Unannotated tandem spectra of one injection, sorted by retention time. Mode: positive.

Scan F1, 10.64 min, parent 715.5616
mz <- c(195.095, 207.080, 208.173, 373.150, 399.302, 401.311, 457.281, 533.264, 534.418, 543.410, 543.456, 613.458, 614.460, 614.635, 615.462, 634.466, 646.412, 648.422, 649.410, 649.483, 681.266, 697.554, 698.565, 711.605, 712.570, 713.498, 713.586, 715.560)
intensity <- c(49, 62, 55, 60, 59, 151, 60, 56, 81, 90, 63, 270, 327, 53, 106, 58, 50, 72, 72, 50, 51, 65, 74, 59, 55, 69, 99, 999)

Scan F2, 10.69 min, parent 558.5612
mz <- c(131.088, 219.118, 284.914, 352.889, 442.350, 485.380, 510.560, 538.455, 556.351, 556.473, 558.560)
intensity <- c(105, 86, 153, 77, 90, 77, 77, 86, 73, 189, 999)

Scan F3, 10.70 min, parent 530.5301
mz <- c(144.076, 146.123, 158.959, 180.047, 191.111, 226.949, 228.163, 252.091, 254.242, 262.254, 296.266, 301.144, 418.240, 430.901, 431.738, 467.326, 487.468, 515.008, 516.468, 524.514, 527.314, 528.185, 528.340, 528.424, 528.546, 528.597, 528.798, 530.525)
intensity <- c(16, 19, 16, 17, 20, 93, 20, 16, 16, 17, 17, 16, 19, 22, 24, 16, 23, 16, 17, 16, 18, 20, 16, 18, 45, 17, 16, 999)

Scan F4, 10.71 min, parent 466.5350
mz <- c(147.044, 214.251, 226.965, 235.050, 239.292, 243.277, 423.155, 450.443, 463.297, 463.417, 464.410, 464.511, 466.533)
intensity <- c(80, 60, 65, 83, 83, 65, 68, 58, 42, 93, 75, 81, 999)

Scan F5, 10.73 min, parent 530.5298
mz <- c(130.162, 158.963, 226.952, 253.101, 262.252, 264.259, 266.240, 287.278, 490.474, 494.551, 496.820, 514.461, 527.476, 527.541, 528.387, 528.431, 528.496, 528.553, 530.525)
intensity <- c(51, 30, 63, 35, 29, 36, 32, 42, 36, 32, 40, 31, 31, 22, 30, 24, 40, 44, 999)

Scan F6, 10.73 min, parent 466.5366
mz <- c(214.252, 238.253, 243.293, 272.295, 352.791, 430.280, 463.496, 464.525, 466.531)
intensity <- c(65, 69, 65, 80, 75, 82, 101, 56, 999)

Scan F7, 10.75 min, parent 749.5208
mz <- c(226.950, 485.401, 494.564, 495.578, 497.308, 653.316, 655.306, 693.348, 694.345, 709.379, 710.381, 711.379, 712.378, 745.597, 746.847, 747.558, 747.596, 747.642, 747.843, 749.514)
intensity <- c(33, 22, 72, 44, 44, 28, 34, 43, 29, 999, 529, 532, 147, 31, 101, 25, 25, 26, 59, 279)

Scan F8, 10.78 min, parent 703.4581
mz <- c(226.951, 294.929, 295.941, 311.216, 312.977, 362.924, 379.187, 430.910, 430.957, 494.558, 498.897, 569.431, 632.432, 635.402, 636.826, 637.405, 638.419, 638.509, 646.935, 659.398, 662.433, 699.484, 699.563, 700.567, 701.511, 701.554, 701.644, 703.449)
intensity <- c(224, 47, 54, 52, 52, 92, 109, 174, 88, 97, 80, 53, 47, 70, 54, 252, 79, 51, 59, 58, 55, 49, 62, 126, 88, 51, 62, 999)

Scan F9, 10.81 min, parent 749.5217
mz <- c(109.103, 185.044, 195.104, 217.210, 225.104, 367.152, 433.366, 452.291, 494.569, 497.318, 497.393, 509.576, 521.227, 618.413, 631.938, 653.314, 681.464, 693.340, 694.345, 709.291, 709.381, 710.383, 711.377, 712.379, 713.439, 746.846, 747.611, 747.850)
intensity <- c(42, 47, 47, 55, 47, 49, 47, 46, 55, 52, 51, 44, 60, 60, 48, 50, 44, 57, 56, 49, 999, 480, 480, 150, 51, 198, 61, 215)

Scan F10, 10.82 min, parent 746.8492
mz <- c(100.088, 125.933, 158.957, 164.919, 190.169, 232.912, 283.274, 300.792, 417.248, 443.928, 494.569, 502.417, 533.340, 573.883, 591.514, 633.465, 645.479, 679.404, 680.447, 709.378, 709.464, 710.380, 711.377, 731.626, 742.600, 743.586, 744.561, 746.846)
intensity <- c(66, 77, 68, 66, 68, 63, 80, 87, 62, 71, 92, 63, 60, 81, 62, 71, 75, 62, 72, 999, 77, 325, 66, 63, 69, 90, 74, 363)

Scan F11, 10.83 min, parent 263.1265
mz <- c(180.978, 190.982, 223.113, 261.018, 261.131, 261.240, 263.126)
intensity <- c(39, 47, 38, 40, 688, 35, 999)

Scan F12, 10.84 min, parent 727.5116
mz <- c(119.089, 146.112, 207.099, 262.253, 286.203, 290.284, 308.294, 315.207, 514.299, 531.535, 546.520, 547.414, 547.525, 662.438, 663.447, 664.453, 684.278, 685.435, 686.437, 687.441, 688.432, 708.571, 709.584, 724.492, 724.585, 725.510, 725.580, 727.504)
intensity <- c(35, 35, 32, 39, 36, 93, 32, 33, 32, 32, 53, 35, 40, 111, 60, 71, 32, 999, 629, 256, 61, 103, 39, 36, 54, 38, 44, 137)

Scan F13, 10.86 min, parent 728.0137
mz <- c(262.255, 290.285, 662.452, 685.435, 686.439, 687.444, 688.441, 725.536, 728.004)
intensity <- c(29, 21, 22, 999, 603, 177, 34, 22, 47)

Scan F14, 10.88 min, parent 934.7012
mz <- c(199.057, 226.955, 273.094, 275.127, 277.139, 277.178, 278.186, 430.913, 458.399, 681.556, 702.847, 730.083, 773.373, 784.505, 799.523, 848.178, 860.644, 862.603, 877.650, 888.656, 889.658, 890.660, 916.681, 917.679, 931.540, 932.700, 932.755, 934.693)
intensity <- c(61, 66, 82, 54, 108, 226, 57, 91, 192, 67, 65, 53, 54, 54, 85, 62, 58, 62, 62, 817, 526, 217, 80, 98, 61, 82, 54, 999)

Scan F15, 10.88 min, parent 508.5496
mz <- c(158.965, 200.209, 226.956, 231.116, 250.250, 256.263, 257.265, 270.315, 271.321, 282.274, 284.207, 284.297, 285.305, 312.337, 338.253, 371.150, 373.160, 378.051, 442.153, 464.518, 465.230, 474.465, 481.302, 492.473, 493.462, 505.323, 506.563, 508.547)
intensity <- c(30, 30, 29, 30, 34, 154, 67, 100, 34, 31, 35, 91, 32, 56, 33, 30, 60, 51, 29, 36, 29, 50, 48, 84, 36, 29, 30, 999)

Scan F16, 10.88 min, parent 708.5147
mz <- c(142.937, 303.193, 344.283, 379.183, 383.132, 439.201, 440.203, 441.211, 494.564, 495.267, 496.267, 551.333, 552.332, 607.389, 608.403, 637.269, 637.410, 638.421, 639.415, 663.451, 664.458, 665.453, 705.393, 705.487, 706.404, 706.474, 706.559, 708.513)
intensity <- c(64, 88, 60, 105, 91, 303, 89, 64, 57, 999, 306, 368, 310, 323, 120, 70, 82, 91, 82, 821, 354, 99, 83, 99, 79, 63, 79, 915)

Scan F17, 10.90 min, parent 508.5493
mz <- c(209.077, 226.947, 256.262, 256.310, 257.263, 258.260, 264.266, 270.317, 284.290, 286.287, 324.823, 326.346, 336.823, 362.919, 439.152, 453.778, 471.103, 492.466, 494.487, 505.408, 506.427, 508.547)
intensity <- c(49, 49, 195, 86, 40, 60, 85, 80, 74, 50, 46, 55, 54, 46, 46, 50, 63, 212, 63, 38, 65, 999)

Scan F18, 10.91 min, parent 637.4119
mz <- c(158.964, 182.968, 226.951, 227.949, 228.951, 238.250, 259.220, 273.176, 303.193, 362.926, 379.188, 380.189, 395.177, 396.220, 409.204, 430.910, 476.558, 483.535, 497.280, 513.460, 536.560, 543.490, 622.443, 623.454, 633.430, 634.442, 635.513, 637.409)
intensity <- c(162, 81, 100, 81, 83, 77, 85, 77, 168, 85, 234, 251, 149, 95, 95, 263, 102, 83, 110, 81, 77, 93, 106, 89, 91, 79, 110, 999)

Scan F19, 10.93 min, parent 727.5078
mz <- c(685.435, 686.438, 687.442, 688.444)
intensity <- c(999, 456, 102, 25)

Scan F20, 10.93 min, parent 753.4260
mz <- c(142.929, 185.046, 210.071, 249.139, 340.288, 363.260, 412.310, 520.328, 520.669, 576.512, 619.419, 669.432, 685.433, 685.503, 686.436, 687.438, 695.345, 709.372, 710.375, 711.377, 712.384, 742.811, 750.460, 750.521, 750.610, 751.518, 751.610, 753.419)
intensity <- c(97, 112, 108, 88, 121, 84, 103, 86, 93, 86, 125, 97, 999, 136, 911, 209, 88, 403, 304, 540, 209, 86, 101, 250, 159, 161, 95, 235)

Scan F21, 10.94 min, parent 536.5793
mz <- c(142.941, 204.085, 254.283, 263.231, 266.285, 274.239, 284.293, 284.334, 316.341, 331.848, 438.496, 471.794, 522.533, 533.483, 533.709, 534.412, 534.544, 534.599, 534.852, 536.575)
intensity <- c(60, 62, 76, 67, 71, 66, 109, 62, 71, 76, 45, 78, 62, 74, 67, 53, 66, 72, 85, 999)

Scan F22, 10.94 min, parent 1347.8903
mz <- c(243.927, 362.915, 367.197, 634.886, 685.433, 686.438, 686.600, 686.904, 687.441, 687.577, 688.411, 688.446, 689.447, 703.430, 726.562, 867.505, 880.131, 927.646, 1347.887)
intensity <- c(46, 38, 32, 41, 999, 513, 25, 34, 153, 33, 32, 48, 30, 20, 39, 43, 32, 32, 136)

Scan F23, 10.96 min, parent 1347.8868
mz <- c(336.112, 362.924, 430.906, 472.920, 656.928, 664.450, 670.433, 685.431, 685.594, 686.441, 687.442, 688.463, 689.260, 697.205, 718.416, 769.526, 870.541, 1008.733, 1012.237, 1221.684, 1254.691, 1329.844, 1347.871)
intensity <- c(151, 64, 60, 53, 77, 47, 74, 999, 53, 522, 261, 50, 63, 60, 56, 61, 56, 50, 61, 56, 56, 63, 172)

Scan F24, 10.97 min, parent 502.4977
mz <- c(147.994, 172.120, 219.104, 226.950, 227.961, 249.860, 261.073, 261.250, 270.299, 305.672, 309.341, 320.864, 330.950, 388.846, 392.880, 393.034, 428.437, 439.800, 458.093, 459.905, 472.249, 499.369, 499.513, 500.314, 500.369, 500.464, 500.517, 502.497)
intensity <- c(30, 25, 24, 80, 25, 23, 33, 23, 23, 22, 22, 46, 25, 28, 28, 24, 24, 24, 23, 23, 28, 33, 27, 22, 33, 24, 92, 999)

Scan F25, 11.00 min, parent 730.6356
mz <- c(158.960, 344.258, 362.920, 376.280, 377.289, 390.293, 430.913, 494.561, 498.899, 558.496, 560.527, 600.493, 601.503, 602.477, 663.449, 664.442, 685.436, 686.440, 687.445, 688.446, 727.505, 728.013, 728.192, 728.422, 728.515, 728.615, 729.011, 730.634)
intensity <- c(28, 21, 36, 23, 27, 26, 40, 37, 26, 26, 23, 72, 21, 25, 43, 38, 542, 999, 391, 116, 305, 406, 22, 22, 139, 37, 109, 380)

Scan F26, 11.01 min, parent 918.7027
mz <- c(218.183, 222.885, 226.948, 254.126, 275.121, 372.262, 389.205, 437.187, 438.501, 535.273, 575.535, 584.253, 600.310, 622.420, 627.500, 638.451, 645.438, 669.358, 684.452, 685.435, 703.880, 781.638, 855.895, 905.762, 912.754, 915.675, 916.687, 918.703)
intensity <- c(105, 100, 94, 87, 109, 87, 94, 89, 91, 94, 87, 89, 87, 98, 96, 96, 89, 134, 98, 187, 91, 91, 103, 109, 100, 132, 361, 999)

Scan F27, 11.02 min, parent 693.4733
mz <- c(95.085, 167.071, 254.091, 264.269, 264.293, 266.248, 280.272, 324.333, 325.227, 326.204, 369.258, 396.246, 401.325, 409.247, 430.910, 437.267, 444.333, 449.184, 466.268, 478.321, 583.288, 624.469, 637.422, 651.448, 689.590, 691.457, 691.788, 693.471)
intensity <- c(93, 81, 76, 128, 102, 74, 70, 76, 79, 72, 77, 77, 79, 77, 79, 87, 77, 74, 83, 85, 94, 91, 77, 79, 85, 168, 102, 999)

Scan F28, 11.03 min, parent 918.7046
mz <- c(164.925, 226.949, 253.109, 256.307, 265.187, 282.248, 291.179, 339.379, 373.365, 410.472, 438.503, 439.334, 439.500, 513.346, 568.337, 639.283, 664.451, 669.478, 710.593, 757.583, 848.900, 881.667, 885.666, 914.709, 915.685, 915.756, 916.685, 918.703)
intensity <- c(112, 91, 110, 104, 91, 91, 98, 127, 98, 91, 289, 110, 204, 116, 98, 102, 93, 89, 93, 137, 98, 98, 96, 96, 108, 164, 330, 999)

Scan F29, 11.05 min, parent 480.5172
mz <- c(98.905, 117.104, 187.072, 225.843, 226.950, 228.233, 229.240, 242.277, 256.264, 257.265, 270.313, 282.268, 284.292, 285.306, 307.192, 315.052, 327.351, 340.353, 345.023, 349.991, 373.073, 395.113, 443.821, 466.464, 478.277, 478.493, 478.721, 480.514)
intensity <- c(12, 10, 9, 11, 10, 35, 19, 11, 78, 14, 10, 12, 13, 14, 10, 10, 9, 9, 10, 9, 11, 10, 11, 10, 11, 13, 11, 999)

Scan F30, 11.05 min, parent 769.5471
mz <- c(109.083, 109.100, 149.132, 226.952, 347.093, 349.347, 362.921, 387.256, 427.216, 430.917, 462.505, 481.515, 498.905, 566.894, 566.940, 573.413, 597.412, 607.483, 634.878, 635.543, 637.405, 760.831, 765.458, 766.588, 767.599, 767.661, 767.768, 769.545)
intensity <- c(22, 23, 23, 103, 22, 21, 47, 21, 23, 41, 23, 29, 52, 43, 26, 22, 21, 40, 27, 21, 48, 21, 33, 24, 55, 24, 24, 999)

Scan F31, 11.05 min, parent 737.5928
mz <- c(146.122, 153.052, 158.969, 220.172, 226.953, 243.123, 245.123, 430.909, 461.411, 470.293, 485.359, 494.562, 495.571, 498.900, 522.600, 523.623, 557.534, 603.597, 606.520, 665.444, 694.471, 711.617, 733.643, 734.572, 735.375, 735.490, 735.569, 737.589)
intensity <- c(70, 77, 63, 67, 70, 70, 69, 100, 78, 72, 78, 97, 90, 97, 106, 66, 67, 81, 77, 75, 115, 63, 75, 64, 67, 106, 135, 999)

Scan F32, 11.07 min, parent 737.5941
mz <- c(130.158, 163.064, 216.940, 226.947, 303.141, 362.317, 362.938, 375.370, 399.046, 409.317, 421.331, 430.904, 450.452, 465.229, 480.380, 481.559, 494.563, 495.570, 522.605, 634.861, 669.232, 706.625, 732.412, 734.622, 735.488, 735.613, 735.965, 737.592)
intensity <- c(38, 42, 42, 38, 66, 41, 48, 48, 45, 38, 42, 67, 39, 40, 40, 40, 107, 81, 58, 39, 40, 41, 38, 49, 105, 42, 38, 999)

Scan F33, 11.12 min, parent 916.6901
mz <- c(142.942, 178.114, 226.952, 255.158, 301.135, 372.281, 397.379, 438.501, 459.359, 492.452, 494.565, 546.470, 548.321, 566.332, 567.330, 568.347, 641.532, 644.207, 649.918, 677.498, 754.564, 785.527, 788.570, 801.139, 851.573, 851.643, 912.279, 916.687)
intensity <- c(24, 23, 51, 23, 22, 22, 21, 49, 36, 25, 29, 22, 32, 21, 35, 25, 24, 22, 22, 21, 26, 21, 21, 21, 21, 21, 22, 999)

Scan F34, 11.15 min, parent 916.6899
mz <- c(164.919, 226.951, 261.243, 264.277, 278.077, 313.214, 406.412, 416.220, 438.501, 494.567, 497.589, 535.337, 551.319, 579.322, 581.418, 642.403, 645.531, 662.418, 669.527, 718.497, 725.525, 780.764, 878.487, 904.779, 913.586, 914.647, 914.841, 916.683)
intensity <- c(71, 68, 66, 95, 73, 74, 76, 69, 85, 105, 68, 83, 68, 66, 69, 76, 66, 112, 66, 91, 76, 69, 68, 76, 76, 73, 90, 999)

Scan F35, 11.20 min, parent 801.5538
mz <- c(116.994, 127.039, 137.099, 137.136, 139.119, 226.953, 229.162, 251.162, 277.184, 293.216, 313.272, 432.347, 497.306, 498.903, 499.319, 545.313, 546.209, 560.441, 566.895, 663.427, 664.446, 673.818, 719.473, 732.434, 764.042, 799.530, 799.637, 801.548)
intensity <- c(54, 61, 59, 60, 51, 87, 65, 85, 52, 51, 87, 57, 154, 85, 54, 106, 60, 56, 61, 92, 149, 52, 59, 60, 54, 111, 75, 999)

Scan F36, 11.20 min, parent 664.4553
mz <- c(121.102, 126.958, 226.954, 266.243, 311.299, 362.927, 382.223, 389.188, 408.226, 419.385, 420.193, 421.236, 438.213, 439.219, 444.243, 473.106, 494.587, 498.272, 510.552, 511.573, 570.506, 648.720, 660.693, 661.455, 661.514, 662.440, 662.518, 664.456)
intensity <- c(84, 92, 216, 92, 108, 118, 88, 76, 102, 80, 84, 90, 78, 78, 82, 80, 98, 90, 118, 98, 78, 96, 92, 174, 80, 569, 126, 999)

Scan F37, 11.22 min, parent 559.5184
mz <- c(216.926, 255.285, 259.208, 262.252, 328.854, 339.357, 357.161, 383.240, 391.289, 395.798, 495.270, 516.513, 518.512, 542.532, 556.501, 556.876, 557.340, 557.447, 557.487, 557.551, 559.520)
intensity <- c(103, 85, 101, 88, 97, 108, 101, 94, 79, 85, 101, 76, 81, 83, 90, 83, 94, 115, 105, 81, 999)

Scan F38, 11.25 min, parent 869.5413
mz <- c(45.070, 173.022, 226.950, 430.954, 443.275, 497.311, 498.314, 533.246, 537.297, 545.310, 551.239, 566.886, 593.283, 594.266, 613.232, 663.451, 664.445, 731.432, 732.437, 769.519, 801.547, 802.547, 803.552, 824.530, 866.699, 867.537, 867.554, 869.552)
intensity <- c(58, 64, 222, 64, 58, 91, 99, 77, 106, 114, 60, 74, 76, 119, 62, 74, 74, 100, 62, 58, 999, 840, 190, 68, 72, 95, 61, 84)

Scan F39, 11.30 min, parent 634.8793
mz <- c(158.922, 158.968, 168.954, 182.965, 226.953, 272.295, 294.933, 302.292, 303.188, 305.202, 355.222, 362.926, 379.183, 380.190, 430.916, 482.527, 496.998, 498.918, 536.387, 536.582, 564.443, 566.492, 566.876, 605.479, 631.428, 632.425, 632.521, 632.566)
intensity <- c(134, 167, 145, 149, 999, 149, 275, 134, 119, 137, 152, 390, 390, 252, 364, 123, 137, 137, 141, 137, 145, 156, 137, 149, 260, 464, 93, 119)

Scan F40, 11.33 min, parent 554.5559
mz <- c(122.057, 158.968, 226.951, 252.265, 254.280, 264.268, 265.285, 266.278, 276.165, 282.288, 282.311, 284.301, 284.332, 312.303, 412.272, 464.532, 506.532, 508.576, 518.483, 519.519, 520.500, 529.437, 534.542, 536.543, 539.357, 551.643, 552.522, 552.609)
intensity <- c(571, 506, 506, 571, 493, 999, 506, 506, 571, 532, 571, 532, 688, 688, 506, 571, 571, 545, 752, 506, 480, 480, 584, 766, 545, 519, 467, 766)

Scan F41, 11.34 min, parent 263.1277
mz <- c(219.859, 239.841, 242.862, 248.120, 252.816, 261.130, 261.185, 261.253, 263.126)
intensity <- c(44, 86, 31, 65, 42, 442, 44, 41, 999)

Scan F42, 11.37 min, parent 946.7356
mz <- c(101.890, 148.922, 158.964, 224.873, 226.948, 244.016, 284.817, 324.284, 347.818, 439.518, 523.315, 526.292, 555.237, 576.549, 580.389, 679.251, 743.390, 810.485, 811.443, 812.438, 935.760, 942.577, 942.619, 942.687, 943.626, 943.686, 944.716, 946.727)
intensity <- c(52, 49, 133, 47, 80, 60, 53, 46, 47, 47, 46, 54, 47, 66, 68, 46, 51, 51, 48, 57, 54, 82, 73, 58, 88, 94, 138, 999)

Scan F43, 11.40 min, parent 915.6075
mz <- c(185.035, 226.952, 251.157, 347.094, 352.212, 387.219, 391.255, 417.296, 425.763, 522.586, 564.414, 566.994, 577.526, 578.957, 587.445, 606.291, 659.374, 660.349, 669.365, 670.504, 671.226, 730.522, 765.637, 770.839, 912.624, 912.684, 913.710, 915.600)
intensity <- c(57, 117, 57, 68, 52, 56, 57, 55, 61, 53, 55, 52, 52, 64, 53, 57, 165, 79, 53, 57, 63, 53, 57, 57, 87, 74, 96, 999)

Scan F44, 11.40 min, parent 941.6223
mz <- c(127.036, 161.057, 174.935, 226.962, 227.958, 239.243, 275.232, 279.116, 293.174, 367.289, 423.245, 498.906, 522.593, 523.316, 562.369, 568.284, 634.876, 643.397, 659.355, 660.365, 685.367, 686.399, 692.299, 745.374, 780.567, 811.460, 916.470, 941.618)
intensity <- c(53, 47, 45, 115, 49, 45, 61, 60, 52, 53, 49, 48, 60, 45, 45, 55, 78, 54, 62, 87, 178, 74, 45, 51, 96, 85, 49, 999)

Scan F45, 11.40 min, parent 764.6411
mz <- c(140.034, 158.966, 240.091, 300.160, 338.260, 340.280, 341.282, 341.360, 365.201, 396.278, 410.290, 516.495, 522.598, 536.436, 550.438, 565.467, 593.510, 616.493, 626.919, 634.499, 635.502, 649.500, 700.386, 726.257, 746.617, 747.625, 762.586, 764.632)
intensity <- c(62, 69, 66, 59, 68, 662, 283, 65, 66, 83, 63, 59, 60, 87, 136, 63, 83, 59, 63, 108, 93, 59, 59, 62, 97, 81, 84, 999)

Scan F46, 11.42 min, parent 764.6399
mz <- c(197.123, 323.263, 340.282, 341.284, 396.274, 397.280, 410.291, 424.299, 494.389, 508.399, 520.425, 536.423, 545.158, 550.442, 576.483, 577.496, 592.487, 593.506, 622.502, 623.498, 634.500, 692.922, 734.498, 746.630, 747.629, 749.645, 762.601, 764.637)
intensity <- c(40, 47, 779, 160, 71, 44, 57, 43, 46, 83, 55, 64, 42, 188, 51, 64, 46, 61, 89, 49, 53, 48, 40, 146, 46, 41, 78, 999)

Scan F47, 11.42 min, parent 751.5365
mz <- c(121.104, 151.149, 185.047, 201.066, 226.954, 237.218, 313.269, 355.278, 447.315, 469.277, 494.561, 495.294, 496.293, 497.302, 523.317, 685.434, 686.446, 709.375, 710.382, 711.380, 712.373, 716.550, 747.569, 747.692, 747.834, 748.851, 749.516, 751.533)
intensity <- c(36, 40, 32, 33, 53, 60, 32, 33, 33, 59, 48, 160, 40, 143, 37, 52, 35, 141, 130, 120, 43, 33, 37, 36, 48, 37, 49, 999)

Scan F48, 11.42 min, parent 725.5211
mz <- c(182.080, 185.044, 203.059, 257.934, 270.282, 282.280, 285.244, 300.294, 311.244, 313.278, 442.403, 446.330, 469.275, 497.306, 498.312, 522.593, 588.580, 682.557, 685.436, 686.439, 687.447, 688.443, 706.640, 721.818, 722.470, 723.515, 723.552, 725.516)
intensity <- c(44, 43, 55, 43, 50, 57, 80, 60, 39, 43, 55, 53, 52, 97, 67, 39, 43, 39, 999, 390, 100, 40, 66, 40, 46, 50, 39, 473)

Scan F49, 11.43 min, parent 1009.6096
mz <- c(158.962, 217.119, 243.943, 245.107, 341.287, 376.312, 461.136, 477.301, 489.911, 516.441, 522.625, 619.795, 650.455, 685.375, 686.274, 686.397, 804.589, 902.349, 941.615, 942.617, 943.613, 944.623, 946.732, 947.705, 963.880, 988.799, 1006.746, 1007.430)
intensity <- c(79, 88, 86, 97, 77, 88, 86, 110, 93, 82, 79, 86, 77, 216, 90, 150, 88, 84, 845, 999, 258, 93, 159, 90, 88, 108, 126, 108)

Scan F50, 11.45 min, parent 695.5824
mz <- c(150.001, 158.961, 200.091, 226.955, 260.125, 261.134, 311.297, 356.307, 356.371, 362.927, 382.259, 404.256, 425.127, 477.489, 496.577, 588.180, 616.979, 627.544, 637.535, 653.321, 674.661, 676.564, 692.490, 692.784, 693.461, 693.565, 693.793, 695.581)
intensity <- c(63, 43, 50, 58, 55, 45, 48, 47, 47, 61, 42, 54, 43, 45, 44, 43, 47, 43, 45, 41, 52, 54, 151, 47, 41, 156, 45, 999)

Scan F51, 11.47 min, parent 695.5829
mz <- c(117.142, 158.968, 199.093, 216.929, 275.213, 311.295, 342.314, 364.918, 393.212, 401.297, 420.875, 422.886, 459.389, 494.995, 495.319, 562.923, 577.537, 632.416, 632.451, 633.432, 653.318, 663.516, 676.586, 691.496, 692.562, 693.410, 693.547, 695.579)
intensity <- c(48, 38, 50, 51, 43, 40, 39, 49, 38, 38, 44, 42, 37, 41, 52, 44, 58, 63, 40, 41, 52, 38, 45, 51, 37, 50, 114, 999)

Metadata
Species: Cyanobacteria
Acquired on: maXis
Preparation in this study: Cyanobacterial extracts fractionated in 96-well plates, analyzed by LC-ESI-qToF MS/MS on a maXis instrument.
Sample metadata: method: LC-ESI-qToF MS/MS, maXis
Title: Cyanobacteria
Repository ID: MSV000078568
